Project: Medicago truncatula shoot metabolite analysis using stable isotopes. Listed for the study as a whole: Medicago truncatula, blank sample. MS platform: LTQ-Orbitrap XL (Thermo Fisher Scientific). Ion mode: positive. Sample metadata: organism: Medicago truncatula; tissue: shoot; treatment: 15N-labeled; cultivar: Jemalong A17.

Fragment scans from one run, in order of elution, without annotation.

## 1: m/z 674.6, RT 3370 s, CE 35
mz=291.1; height=129 / mz=298.4; height=122 /
mz=310.3; height=172 / mz=336.5; height=166 /
mz=348.3; height=109 / mz=349.3; height=236 /
mz=363.3; height=101 / mz=364.3; height=105 /
mz=386.5; height=139 / mz=394.5; height=103 /
mz=428.6; height=100 / mz=448.4; height=191 /
mz=483.3; height=99 / mz=512.4; height=110 /
mz=528.5; height=197 / mz=545.4; height=104 /
mz=573.6; height=118 / mz=576.4; height=282 /
mz=589.7; height=139 / mz=610.9; height=188 /
mz=613.0; height=135 / mz=613.6; height=114 /
mz=615.8; height=112 / mz=628.9; height=278 /
mz=631.6; height=240 / mz=639.4; height=289 /
mz=656.3; height=679 / mz=657.0; height=999

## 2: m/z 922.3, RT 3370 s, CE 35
mz=267.1; height=213 / mz=281.2; height=150 /
mz=325.1; height=484 / mz=326.9; height=66 /
mz=341.1; height=493 / mz=355.0; height=731 /
mz=371.1; height=959 / mz=429.1; height=623 /
mz=445.0; height=999 / mz=447.7; height=63 /
mz=502.9; height=148 / mz=519.0; height=250 /
mz=579.2; height=82 / mz=593.1; height=79 /
mz=627.8; height=108 / mz=642.5; height=147 /
mz=643.5; height=123 / mz=652.7; height=64 /
mz=665.6; height=180 / mz=677.9; height=68 /
mz=791.0; height=70 / mz=834.6; height=54 /
mz=836.7; height=294 / mz=847.7; height=90 /
mz=861.7; height=138 / mz=886.5; height=63 /
mz=889.4; height=111 / mz=903.6; height=225

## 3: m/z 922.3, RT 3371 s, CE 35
mz=267.1; height=225 / mz=281.1; height=327 /
mz=297.1; height=96 / mz=325.0; height=239 /
mz=326.1; height=149 / mz=327.6; height=87 /
mz=341.1; height=406 / mz=342.1; height=197 /
mz=355.2; height=682 / mz=356.2; height=346 /
mz=371.0; height=999 / mz=372.1; height=414 /
mz=429.0; height=426 / mz=430.0; height=189 /
mz=445.0; height=952 / mz=445.9; height=544 /
mz=503.1; height=116 / mz=504.1; height=106 /
mz=518.9; height=204 / mz=628.0; height=104 /
mz=645.5; height=192 / mz=667.5; height=212 /
mz=835.7; height=123 / mz=837.7; height=387 /
mz=862.9; height=90 / mz=865.8; height=140 /
mz=904.7; height=348 / mz=905.5; height=141

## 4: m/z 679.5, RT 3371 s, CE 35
mz=268.2; height=116 / mz=324.1; height=139 /
mz=339.3; height=119 / mz=368.9; height=124 /
mz=374.5; height=126 / mz=384.4; height=126 /
mz=423.4; height=204 / mz=467.5; height=118 /
mz=469.4; height=210 / mz=491.4; height=160 /
mz=506.4; height=242 / mz=508.5; height=233 /
mz=537.5; height=154 / mz=564.6; height=147 /
mz=568.4; height=195 / mz=577.5; height=178 /
mz=594.4; height=159 / mz=604.3; height=177 /
mz=606.5; height=216 / mz=617.4; height=556 /
mz=620.6; height=256 / mz=624.5; height=280 /
mz=633.6; height=277 / mz=634.4; height=583 /
mz=661.8; height=569 / mz=662.6; height=999 /
mz=663.5; height=209 / mz=679.6; height=117

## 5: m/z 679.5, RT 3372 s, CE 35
mz=391.4; height=91 / mz=421.4; height=95 /
mz=423.4; height=97 / mz=473.7; height=176 /
mz=479.4; height=115 / mz=491.6; height=92 /
mz=519.5; height=117 / mz=531.5; height=111 /
mz=533.4; height=116 / mz=549.4; height=107 /
mz=563.4; height=102 / mz=573.4; height=100 /
mz=599.0; height=127 / mz=602.5; height=124 /
mz=615.2; height=83 / mz=617.3; height=324 /
mz=618.8; height=229 / mz=619.5; height=127 /
mz=623.1; height=104 / mz=631.5; height=100 /
mz=633.4; height=178 / mz=634.7; height=138 /
mz=635.6; height=128 / mz=643.6; height=305 /
mz=659.6; height=456 / mz=660.7; height=130 /
mz=661.4; height=999 / mz=662.5; height=468

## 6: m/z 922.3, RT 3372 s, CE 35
mz=267.1; height=329 / mz=281.3; height=262 /
mz=284.8; height=56 / mz=325.1; height=573 /
mz=327.1; height=69 / mz=338.8; height=53 /
mz=341.1; height=429 / mz=355.3; height=761 /
mz=358.8; height=96 / mz=371.1; height=982 /
mz=429.1; height=608 / mz=445.0; height=999 /
mz=503.2; height=228 / mz=518.9; height=168 /
mz=582.4; height=81 / mz=623.2; height=57 /
mz=624.7; height=106 / mz=631.0; height=53 /
mz=643.5; height=111 / mz=667.0; height=52 /
mz=750.3; height=67 / mz=836.8; height=205 /
mz=858.4; height=58 / mz=861.3; height=58 /
mz=871.6; height=55 / mz=875.7; height=99 /
mz=903.5; height=345 / mz=904.7; height=121

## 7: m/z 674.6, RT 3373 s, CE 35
mz=303.3; height=171 / mz=349.1; height=259 /
mz=363.3; height=211 / mz=393.7; height=226 /
mz=471.4; height=176 / mz=473.4; height=187 /
mz=517.6; height=176 / mz=558.1; height=168 /
mz=570.1; height=163 / mz=573.7; height=241 /
mz=574.5; height=261 / mz=576.6; height=196 /
mz=583.4; height=203 / mz=585.8; height=338 /
mz=611.5; height=175 / mz=613.3; height=173 /
mz=614.4; height=353 / mz=615.1; height=270 /
mz=615.8; height=391 / mz=616.5; height=164 /
mz=617.5; height=156 / mz=618.2; height=185 /
mz=627.8; height=332 / mz=639.2; height=473 /
mz=642.6; height=416 / mz=655.9; height=172 /
mz=656.6; height=999 / mz=657.6; height=249

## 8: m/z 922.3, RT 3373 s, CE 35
mz=267.1; height=183 / mz=281.2; height=258 /
mz=282.1; height=78 / mz=325.1; height=251 /
mz=341.0; height=464 / mz=342.2; height=105 /
mz=355.1; height=624 / mz=356.2; height=204 /
mz=358.9; height=153 / mz=370.9; height=999 /
mz=372.1; height=350 / mz=429.1; height=533 /
mz=430.1; height=156 / mz=445.0; height=863 /
mz=446.1; height=235 / mz=472.3; height=70 /
mz=502.8; height=84 / mz=504.0; height=95 /
mz=519.0; height=166 / mz=520.1; height=123 /
mz=537.1; height=48 / mz=537.7; height=50 /
mz=587.5; height=84 / mz=613.4; height=64 /
mz=643.5; height=93 / mz=667.4; height=153 /
mz=837.8; height=266 / mz=904.4; height=156

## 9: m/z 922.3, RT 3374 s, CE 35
mz=267.0; height=336 / mz=281.2; height=300 /
mz=325.1; height=184 / mz=326.2; height=214 /
mz=327.1; height=227 / mz=341.1; height=414 /
mz=342.1; height=329 / mz=355.1; height=899 /
mz=356.2; height=506 / mz=357.2; height=191 /
mz=371.1; height=999 / mz=372.1; height=410 /
mz=373.1; height=309 / mz=429.2; height=328 /
mz=429.9; height=124 / mz=431.0; height=155 /
mz=445.0; height=900 / mz=446.1; height=659 /
mz=447.0; height=297 / mz=521.2; height=142 /
mz=645.5; height=163 / mz=667.6; height=269 /
mz=765.7; height=120 / mz=838.5; height=328 /
mz=863.8; height=123 / mz=878.7; height=249 /
mz=905.4; height=220 / mz=906.7; height=222

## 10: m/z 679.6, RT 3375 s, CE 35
mz=309.4; height=113 / mz=333.1; height=112 /
mz=367.1; height=96 / mz=369.3; height=120 /
mz=421.5; height=144 / mz=433.5; height=101 /
mz=449.5; height=92 / mz=463.6; height=84 /
mz=491.5; height=86 / mz=561.6; height=115 /
mz=577.6; height=138 / mz=593.8; height=90 /
mz=601.6; height=115 / mz=605.5; height=98 /
mz=616.6; height=105 / mz=619.6; height=188 /
mz=620.5; height=90 / mz=621.6; height=147 /
mz=631.6; height=221 / mz=632.5; height=119 /
mz=633.5; height=198 / mz=643.4; height=360 /
mz=644.6; height=126 / mz=659.5; height=195 /
mz=661.2; height=999 / mz=661.9; height=229 /
mz=662.7; height=377 / mz=677.8; height=85

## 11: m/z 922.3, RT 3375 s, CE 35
mz=267.1; height=225 / mz=281.2; height=271 /
mz=298.9; height=46 / mz=325.2; height=366 /
mz=327.1; height=54 / mz=341.1; height=593 /
mz=355.2; height=694 / mz=371.0; height=999 /
mz=415.0; height=91 / mz=429.1; height=454 /
mz=445.0; height=722 / mz=503.1; height=95 /
mz=518.9; height=245 / mz=592.7; height=49 /
mz=599.3; height=79 / mz=613.1; height=68 /
mz=625.7; height=48 / mz=642.0; height=62 /
mz=643.4; height=316 / mz=665.5; height=132 /
mz=731.6; height=46 / mz=778.6; height=58 /
mz=836.5; height=123 / mz=847.6; height=79 /
mz=861.8; height=48 / mz=875.9; height=48 /
mz=903.5; height=163 / mz=904.7; height=132

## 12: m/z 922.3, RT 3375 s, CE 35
mz=267.0; height=116 / mz=281.1; height=292 /
mz=282.1; height=105 / mz=325.1; height=287 /
mz=326.1; height=69 / mz=327.1; height=128 /
mz=341.1; height=514 / mz=342.1; height=185 /
mz=355.1; height=574 / mz=356.2; height=326 /
mz=371.0; height=999 / mz=372.0; height=423 /
mz=429.1; height=430 / mz=430.2; height=174 /
mz=445.0; height=840 / mz=446.0; height=335 /
mz=503.3; height=243 / mz=518.9; height=200 /
mz=520.4; height=120 / mz=579.7; height=90 /
mz=595.4; height=82 / mz=644.2; height=171 /
mz=645.2; height=200 / mz=666.9; height=71 /
mz=732.4; height=83 / mz=837.6; height=218 /
mz=865.7; height=89 / mz=905.9; height=105

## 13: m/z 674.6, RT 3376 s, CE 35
mz=221.1; height=150 / mz=284.7; height=129 /
mz=311.0; height=122 / mz=349.3; height=372 /
mz=354.4; height=140 / mz=363.3; height=170 /
mz=396.7; height=126 / mz=428.7; height=133 /
mz=446.8; height=119 / mz=516.7; height=182 /
mz=520.6; height=132 / mz=544.6; height=133 /
mz=552.3; height=120 / mz=576.4; height=121 /
mz=585.7; height=165 / mz=588.6; height=162 /
mz=589.5; height=165 / mz=611.3; height=205 /
mz=614.4; height=262 / mz=616.7; height=341 /
mz=628.0; height=420 / mz=628.8; height=154 /
mz=629.5; height=229 / mz=638.8; height=128 /
mz=642.3; height=444 / mz=655.6; height=302 /
mz=656.6; height=999 / mz=657.5; height=252

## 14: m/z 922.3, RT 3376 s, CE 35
mz=267.0; height=265 / mz=268.3; height=140 /
mz=281.2; height=477 / mz=325.1; height=241 /
mz=326.1; height=173 / mz=327.3; height=162 /
mz=341.1; height=436 / mz=342.2; height=211 /
mz=343.2; height=200 / mz=355.1; height=872 /
mz=356.2; height=474 / mz=357.2; height=503 /
mz=358.8; height=212 / mz=371.0; height=999 /
mz=372.1; height=474 / mz=373.1; height=272 /
mz=429.0; height=496 / mz=430.0; height=326 /
mz=431.2; height=194 / mz=445.0; height=703 /
mz=446.1; height=670 / mz=447.0; height=350 /
mz=520.2; height=284 / mz=645.7; height=146 /
mz=838.6; height=516 / mz=863.5; height=259 /
mz=880.0; height=135 / mz=905.7; height=159

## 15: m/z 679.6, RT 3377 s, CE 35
mz=310.6; height=127 / mz=325.4; height=131 /
mz=347.4; height=146 / mz=375.2; height=94 /
mz=389.3; height=108 / mz=412.2; height=102 /
mz=459.3; height=105 / mz=489.2; height=100 /
mz=507.6; height=109 / mz=560.5; height=94 /
mz=563.5; height=187 / mz=567.1; height=115 /
mz=575.2; height=144 / mz=576.7; height=94 /
mz=605.3; height=125 / mz=617.0; height=108 /
mz=617.7; height=101 / mz=619.5; height=250 /
mz=623.6; height=106 / mz=631.5; height=94 /
mz=633.1; height=137 / mz=634.0; height=139 /
mz=643.5; height=335 / mz=645.2; height=124 /
mz=659.9; height=248 / mz=661.3; height=999 /
mz=662.6; height=558 / mz=677.8; height=159

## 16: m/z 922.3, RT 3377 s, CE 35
mz=267.2; height=220 / mz=281.1; height=117 /
mz=325.2; height=331 / mz=327.0; height=58 /
mz=341.1; height=550 / mz=355.1; height=544 /
mz=358.5; height=65 / mz=371.0; height=999 /
mz=429.1; height=444 / mz=445.0; height=946 /
mz=461.7; height=62 / mz=493.2; height=46 /
mz=503.1; height=214 / mz=518.8; height=250 /
mz=587.7; height=50 / mz=592.8; height=92 /
mz=599.3; height=87 / mz=623.6; height=45 /
mz=625.4; height=64 / mz=642.1; height=73 /
mz=643.3; height=208 / mz=791.2; height=102 /
mz=836.7; height=109 / mz=861.8; height=52 /
mz=875.7; height=83 / mz=889.0; height=105 /
mz=903.5; height=194 / mz=904.5; height=102

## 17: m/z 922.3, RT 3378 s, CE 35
mz=267.3; height=110 / mz=268.0; height=57 /
mz=281.2; height=183 / mz=325.0; height=191 /
mz=326.2; height=95 / mz=341.0; height=380 /
mz=342.1; height=164 / mz=355.1; height=495 /
mz=356.1; height=159 / mz=371.0; height=999 /
mz=372.1; height=213 / mz=429.2; height=421 /
mz=430.0; height=111 / mz=445.0; height=738 /
mz=446.0; height=280 / mz=503.1; height=63 /
mz=518.8; height=228 / mz=520.1; height=112 /
mz=644.6; height=70 / mz=645.5; height=63 /
mz=667.6; height=90 / mz=751.3; height=79 /
mz=780.0; height=63 / mz=837.7; height=91 /
mz=876.4; height=75 / mz=890.3; height=54 /
mz=904.6; height=186 / mz=905.9; height=55

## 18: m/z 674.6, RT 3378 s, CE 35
mz=349.4; height=204 / mz=354.4; height=135 /
mz=361.3; height=102 / mz=407.8; height=135 /
mz=409.5; height=107 / mz=411.3; height=95 /
mz=419.4; height=90 / mz=461.4; height=173 /
mz=465.2; height=102 / mz=491.4; height=108 /
mz=541.5; height=145 / mz=544.2; height=92 /
mz=572.5; height=127 / mz=576.6; height=170 /
mz=586.6; height=255 / mz=589.6; height=110 /
mz=598.7; height=166 / mz=611.3; height=221 /
mz=613.6; height=247 / mz=614.7; height=357 /
mz=615.6; height=198 / mz=629.0; height=218 /
mz=632.2; height=187 / mz=639.4; height=281 /
mz=642.5; height=175 / mz=643.2; height=109 /
mz=656.5; height=999 / mz=657.3; height=345

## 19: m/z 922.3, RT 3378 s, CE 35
mz=281.2; height=299 / mz=325.1; height=233 /
mz=326.4; height=164 / mz=341.2; height=395 /
mz=342.1; height=195 / mz=355.2; height=467 /
mz=356.2; height=326 / mz=357.2; height=294 /
mz=359.2; height=169 / mz=371.0; height=999 /
mz=372.0; height=360 / mz=373.1; height=359 /
mz=429.1; height=493 / mz=430.1; height=346 /
mz=445.0; height=652 / mz=446.1; height=469 /
mz=446.9; height=276 / mz=518.6; height=168 /
mz=520.2; height=152 / mz=521.0; height=153 /
mz=645.5; height=222 / mz=667.6; height=193 /
mz=687.8; height=153 / mz=838.3; height=311 /
mz=839.0; height=183 / mz=863.4; height=274 /
mz=905.6; height=161 / mz=906.7; height=171

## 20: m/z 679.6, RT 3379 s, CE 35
mz=413.6; height=185 / mz=423.3; height=365 /
mz=449.3; height=248 / mz=463.4; height=134 /
mz=505.3; height=294 / mz=547.4; height=135 /
mz=571.4; height=145 / mz=574.1; height=173 /
mz=592.0; height=127 / mz=599.6; height=192 /
mz=605.4; height=158 / mz=607.3; height=144 /
mz=615.5; height=152 / mz=616.6; height=146 /
mz=617.6; height=299 / mz=618.7; height=187 /
mz=619.6; height=295 / mz=625.6; height=248 /
mz=631.5; height=368 / mz=632.5; height=307 /
mz=633.6; height=403 / mz=643.1; height=445 /
mz=643.8; height=138 / mz=659.7; height=242 /
mz=660.7; height=999 / mz=661.5; height=962 /
mz=662.5; height=502 / mz=677.5; height=152

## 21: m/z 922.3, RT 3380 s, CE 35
mz=265.1; height=46 / mz=267.1; height=100 /
mz=281.1; height=285 / mz=325.1; height=351 /
mz=341.2; height=340 / mz=355.2; height=919 /
mz=358.7; height=101 / mz=371.1; height=992 /
mz=429.1; height=573 / mz=445.1; height=999 /
mz=502.9; height=97 / mz=518.9; height=292 /
mz=520.6; height=65 / mz=625.3; height=97 /
mz=628.6; height=59 / mz=642.2; height=128 /
mz=643.3; height=172 / mz=644.4; height=51 /
mz=665.5; height=59 / mz=689.3; height=91 /
mz=834.4; height=46 / mz=836.9; height=119 /
mz=861.9; height=74 / mz=863.4; height=117 /
mz=875.3; height=56 / mz=889.8; height=50 /
mz=903.6; height=158 / mz=905.6; height=50

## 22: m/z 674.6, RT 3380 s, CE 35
mz=293.3; height=166 / mz=336.6; height=156 /
mz=349.3; height=484 / mz=363.3; height=482 /
mz=365.3; height=178 / mz=366.7; height=246 /
mz=368.3; height=175 / mz=383.4; height=256 /
mz=386.7; height=165 / mz=421.5; height=189 /
mz=462.7; height=277 / mz=505.5; height=183 /
mz=574.0; height=370 / mz=576.5; height=519 /
mz=585.4; height=200 / mz=589.1; height=198 /
mz=589.7; height=186 / mz=612.7; height=245 /
mz=614.7; height=248 / mz=616.6; height=293 /
mz=617.9; height=185 / mz=629.5; height=393 /
mz=631.7; height=265 / mz=639.0; height=302 /
mz=639.6; height=520 / mz=642.2; height=647 /
mz=656.3; height=999 / mz=657.0; height=559

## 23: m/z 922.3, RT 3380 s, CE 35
mz=267.3; height=133 / mz=281.2; height=246 /
mz=325.0; height=237 / mz=325.9; height=48 /
mz=341.1; height=298 / mz=342.1; height=141 /
mz=355.1; height=622 / mz=356.1; height=167 /
mz=358.5; height=100 / mz=371.0; height=776 /
mz=372.1; height=194 / mz=415.2; height=51 /
mz=429.1; height=509 / mz=430.1; height=176 /
mz=445.0; height=999 / mz=446.1; height=204 /
mz=502.8; height=79 / mz=519.2; height=82 /
mz=520.0; height=90 / mz=574.5; height=44 /
mz=633.2; height=48 / mz=643.8; height=77 /
mz=645.6; height=44 / mz=667.4; height=46 /
mz=837.6; height=153 / mz=876.6; height=77 /
mz=904.5; height=84 / mz=905.5; height=98

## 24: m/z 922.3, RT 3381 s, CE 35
mz=267.1; height=285 / mz=281.2; height=224 /
mz=283.3; height=160 / mz=325.1; height=280 /
mz=326.1; height=102 / mz=327.1; height=131 /
mz=341.2; height=401 / mz=342.2; height=134 /
mz=355.2; height=649 / mz=356.2; height=147 /
mz=357.3; height=193 / mz=371.0; height=999 /
mz=372.2; height=432 / mz=373.1; height=133 /
mz=429.0; height=447 / mz=430.1; height=240 /
mz=431.1; height=147 / mz=445.0; height=806 /
mz=446.1; height=289 / mz=447.0; height=305 /
mz=503.0; height=107 / mz=519.0; height=134 /
mz=519.9; height=116 / mz=520.9; height=182 /
mz=627.6; height=117 / mz=667.4; height=228 /
mz=838.9; height=256 / mz=906.4; height=163

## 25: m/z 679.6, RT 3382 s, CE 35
mz=223.1; height=164 / mz=335.3; height=150 /
mz=367.3; height=192 / mz=421.5; height=306 /
mz=423.4; height=288 / mz=435.3; height=151 /
mz=449.4; height=162 / mz=491.5; height=276 /
mz=505.5; height=312 / mz=506.7; height=217 /
mz=561.6; height=152 / mz=604.6; height=169 /
mz=615.6; height=179 / mz=617.6; height=343 /
mz=619.6; height=200 / mz=623.1; height=242 /
mz=631.5; height=162 / mz=632.6; height=181 /
mz=633.6; height=373 / mz=643.0; height=189 /
mz=643.7; height=249 / mz=644.6; height=246 /
mz=659.6; height=447 / mz=660.8; height=895 /
mz=661.5; height=999 / mz=662.6; height=577 /
mz=663.3; height=157 / mz=677.6; height=251

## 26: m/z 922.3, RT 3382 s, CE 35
mz=265.3; height=54 / mz=267.2; height=204 /
mz=281.3; height=374 / mz=297.2; height=61 /
mz=325.1; height=263 / mz=326.8; height=53 /
mz=341.1; height=490 / mz=355.2; height=605 /
mz=358.7; height=97 / mz=371.1; height=825 /
mz=381.7; height=63 / mz=415.2; height=55 /
mz=429.2; height=441 / mz=445.1; height=999 /
mz=502.9; height=141 / mz=518.8; height=233 /
mz=581.3; height=53 / mz=596.5; height=53 /
mz=611.1; height=89 / mz=642.2; height=77 /
mz=643.4; height=79 / mz=665.5; height=87 /
mz=791.6; height=56 / mz=836.8; height=143 /
mz=863.8; height=58 / mz=878.2; height=63 /
mz=903.6; height=175 / mz=904.9; height=54

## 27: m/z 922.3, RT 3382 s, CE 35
mz=267.2; height=228 / mz=281.2; height=218 /
mz=282.1; height=123 / mz=325.3; height=265 /
mz=326.0; height=79 / mz=341.2; height=457 /
mz=342.2; height=143 / mz=355.1; height=570 /
mz=356.1; height=224 / mz=358.8; height=100 /
mz=371.0; height=999 / mz=372.1; height=202 /
mz=429.0; height=500 / mz=430.1; height=221 /
mz=444.9; height=624 / mz=446.0; height=266 /
mz=502.9; height=66 / mz=518.9; height=158 /
mz=520.0; height=79 / mz=642.9; height=77 /
mz=645.2; height=99 / mz=667.7; height=93 /
mz=837.1; height=80 / mz=837.9; height=127 /
mz=878.7; height=74 / mz=904.2; height=74 /
mz=905.0; height=221 / mz=905.8; height=118

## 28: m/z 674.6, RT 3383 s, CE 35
mz=253.1; height=175 / mz=281.3; height=299 /
mz=284.2; height=277 / mz=295.3; height=187 /
mz=319.6; height=170 / mz=337.5; height=175 /
mz=347.6; height=173 / mz=349.1; height=718 /
mz=370.2; height=174 / mz=388.0; height=254 /
mz=407.7; height=286 / mz=447.4; height=303 /
mz=468.4; height=170 / mz=470.2; height=237 /
mz=528.4; height=194 / mz=573.7; height=211 /
mz=574.7; height=409 / mz=576.5; height=292 /
mz=589.7; height=219 / mz=611.5; height=522 /
mz=614.6; height=956 / mz=615.8; height=372 /
mz=616.8; height=587 / mz=629.3; height=333 /
mz=642.6; height=373 / mz=655.8; height=719 /
mz=656.5; height=999 / mz=657.2; height=656

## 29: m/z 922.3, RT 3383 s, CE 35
mz=268.1; height=130 / mz=281.1; height=231 /
mz=282.3; height=157 / mz=325.1; height=178 /
mz=326.2; height=198 / mz=341.1; height=566 /
mz=342.2; height=160 / mz=343.1; height=114 /
mz=355.1; height=615 / mz=356.2; height=361 /
mz=357.2; height=193 / mz=358.7; height=104 /
mz=371.0; height=999 / mz=372.0; height=501 /
mz=373.1; height=256 / mz=429.1; height=486 /
mz=430.1; height=325 / mz=431.1; height=234 /
mz=445.1; height=694 / mz=446.0; height=471 /
mz=447.0; height=310 / mz=503.8; height=165 /
mz=518.9; height=125 / mz=520.2; height=139 /
mz=645.0; height=161 / mz=838.6; height=238 /
mz=865.5; height=160 / mz=905.9; height=125

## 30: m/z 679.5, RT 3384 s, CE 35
mz=325.2; height=145 / mz=421.2; height=213 /
mz=447.3; height=161 / mz=491.5; height=201 /
mz=493.4; height=157 / mz=505.5; height=365 /
mz=517.6; height=130 / mz=540.3; height=123 /
mz=575.3; height=156 / mz=577.5; height=132 /
mz=593.3; height=139 / mz=602.8; height=149 /
mz=605.6; height=165 / mz=615.4; height=281 /
mz=617.6; height=235 / mz=618.3; height=154 /
mz=619.4; height=189 / mz=623.4; height=146 /
mz=631.6; height=152 / mz=632.8; height=130 /
mz=633.5; height=350 / mz=634.5; height=279 /
mz=643.5; height=249 / mz=659.7; height=346 /
mz=660.5; height=280 / mz=661.4; height=999 /
mz=662.6; height=478 / mz=677.6; height=155
